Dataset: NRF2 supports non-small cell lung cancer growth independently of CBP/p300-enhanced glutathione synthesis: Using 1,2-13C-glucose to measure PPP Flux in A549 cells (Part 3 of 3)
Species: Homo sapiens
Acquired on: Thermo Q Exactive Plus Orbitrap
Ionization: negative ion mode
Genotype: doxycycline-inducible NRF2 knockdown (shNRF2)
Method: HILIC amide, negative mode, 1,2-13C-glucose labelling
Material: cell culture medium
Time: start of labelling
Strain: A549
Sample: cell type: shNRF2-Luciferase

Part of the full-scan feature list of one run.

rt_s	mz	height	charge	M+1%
8	117.019	1.1e6	-	-
8	91.029	1.0e6	-	-
8	145.051	7.4e5	-	-
8	122.035	5.8e5	-	-
8	157.051	4.7e5	-	-
8	143.035	4.5e5	-	-
8	124.051	3.3e5	-	-
8	120.056	3.1e5	-	-
8	123.019	8.8e4	-	-
8	114.935	1.4e6	-	-
8	85.998	1.1e6	-	-
8	136.891	9.8e5	-	-
8	123.901	7.0e5	-	-
8	115.920	5.3e5	-	-
8	135.894	3.2e5	-	-
8	132.899	1.4e5	-	-
9	337.906	9.6e5	-	-
9	119.016	8.9e5	-	-
9	117.927	6.9e5	-	-
9	121.028	6.0e5	-	-
9	98.023	5.4e5	1	9
9	167.877	4.1e5	-	-
9	159.938	4.1e5	-	-
9	339.904	3.9e5	-	-
9	114.933	2.9e5	-	-
9	132.867	2.9e5	-	-
9	86.023	2.2e5	-	-
9	213.055	2.2e5	-	-
9	96.008	2.2e5	-	-
9	72.008	2.1e5	-	-
9	100.932	2.0e5	-	-
9	192.883	2.0e5	-	-
9	118.926	2.0e5	-	-
9	143.070	2.0e5	-	-
9	134.046	1.9e5	-	-
9	75.007	1.8e5	-	-
9	137.023	1.6e5	-	-
9	87.007	1.4e5	-	-
9	112.039	1.4e5	-	-
9	112.998	1.4e5	-	-
9	61.986	1.3e5	-	-
9	110.024	1.3e5	-	-
9	85.028	1.3e5	-	-
9	147.945	1.3e5	-	-
9	71.013	1.3e5	-	-
9	305.082	1.2e5	-	-
9	112.014	1.1e5	-	-
9	166.014	1.1e5	-	-
9	74.023	1.1e5	-	-
9	114.018	1.0e5	-	-
9	138.019	9.7e4	-	-
9	156.004	9.6e4	-	-
9	143.915	9.2e4	-	-
9	111.007	9.2e4	-	-
9	126.055	8.4e4	-	-
9	169.874	8.3e4	-	-
9	103.002	8.0e4	-	-
9	111.019	7.9e4	-	-
9	139.014	7.8e4	-	-
9	217.003	1.5e6	1	8
9	194.905	1.3e6	-	-
9	127.000	9.0e5	-	-
9	135.970	7.9e5	-	-
9	165.018	7.6e5	-	-
9	235.953	4.4e5	-	-
9	330.032	3.1e5	-	-
9	236.953	3.1e5	-	-
9	248.849	3.0e5	-	-
9	202.987	2.8e5	-	-
9	176.842	2.4e5	-	-
9	195.905	2.4e5	-	-
9	257.939	2.2e5	-	-
9	149.993	1.7e5	-	-
9	156.000	1.7e5	-	-
9	139.998	1.6e5	-	-
9	190.883	1.6e5	-	-
9	201.025	1.6e5	-	-
9	281.248	1.5e5	-	-
9	272.883	1.4e5	-	-
9	249.025	1.4e5	-	-
9	278.000	1.3e5	-	-
9	143.990	1.0e5	-	-
9	171.873	9.7e4	-	-
9	425.123	9.4e4	-	-
9	153.030	9.4e4	-	-
9	372.914	9.2e4	-	-
9	72.992	9.1e4	-	-
9	178.839	8.7e4	-	-
9	167.009	8.1e4	-	-
9	302.055	8.0e4	-	-
9	256.236	5.4e5	-	-
9	248.984	5.3e5	-	-
9	348.869	1.2e5	-	-
9	248.994	1.1e5	-	-
9	128.009	1.0e5	-	-
9	305.023	8.2e4	-	-
9	284.268	4.6e5	-	-
9	232.975	1.8e5	-	-
9	311.169	1.4e5	-	-
9	471.943	1.2e5	-	-
